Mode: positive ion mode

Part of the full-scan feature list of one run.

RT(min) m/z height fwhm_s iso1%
17.77 562.522 9.2e1 10 -
17.77 658.615 8.7e1 9 -
17.77 688.663 8.5e1 6 -
17.77 623.618 8.3e1 9 -
17.77 645.590 8.1e1 3 -
17.77 650.643 1.2e2 4 -
17.78 103.955 1.0e2 10 -
17.78 538.520 1.0e2 9 47
17.78 661.629 8.1e1 13 -
17.78 581.568 7.9e1 18 -
17.79 631.584 8.3e1 10 -
17.80 144.979 3.3e2 15 -
17.80 146.979 1.8e2 9 -
17.81 490.808 6.6e2 2 -
17.81 453.778 4.9e2 2 -
17.81 494.806 2.8e2 2 -
17.81 486.813 2.5e2 4 -
17.82 149.951 3.9e2 2 -
17.82 143.956 3.4e2 3 -
17.82 184.982 3.3e2 3 -
17.82 223.989 1.5e2 4 -
17.82 308.886 1.4e2 2 -
17.82 115.964 1.2e2 2 -
17.82 102.506 7.6e1 2 -
17.83 182.966 2.9e2 4 -
17.83 421.790 1.5e2 4 -
17.83 270.886 1.5e2 3 -
17.83 201.975 9.7e1 3 -
17.84 186.955 2.7e2 8 -
17.84 282.903 1.1e2 6 -
17.84 111.981 1.1e2 4 -
17.84 169.977 8.3e1 11 -
17.87 241.881 4.7e2 6 25
17.87 213.886 9.7e1 4 22
17.88 172.958 1.4e2 3 -
17.88 131.930 1.3e2 3 -
17.90 201.971 7.6e1 2 -
17.91 199.975 1.6e2 4 -
17.91 275.884 1.3e2 4 -
17.92 158.957 4.8e2 17 -
17.92 128.950 2.2e2 16 -
17.92 110.016 2.0e2 16 -
17.92 182.979 1.7e2 11 -
17.92 258.883 1.4e2 3 -
17.93 111.978 1.1e2 3 -
17.93 303.883 7.8e1 3 -
17.94 154.988 1.7e2 13 -
17.96 111.974 9.6e1 6 -
17.97 130.964 2.6e2 21 11
17.97 234.944 1.8e2 9 -
17.98 193.918 1.5e2 14 -
17.99 385.820 8.8e1 8 -
17.99 334.869 7.7e1 15 -
18.06 113.959 5.9e2 30 -
18.10 182.984 9.6e1 4 -
18.12 141.954 5.6e2 45 -
18.14 246.862 9.2e1 16 -
18.16 246.859 1.1e2 7 -
18.16 258.882 1.1e2 23 -
18.22 258.884 9.6e1 5 -
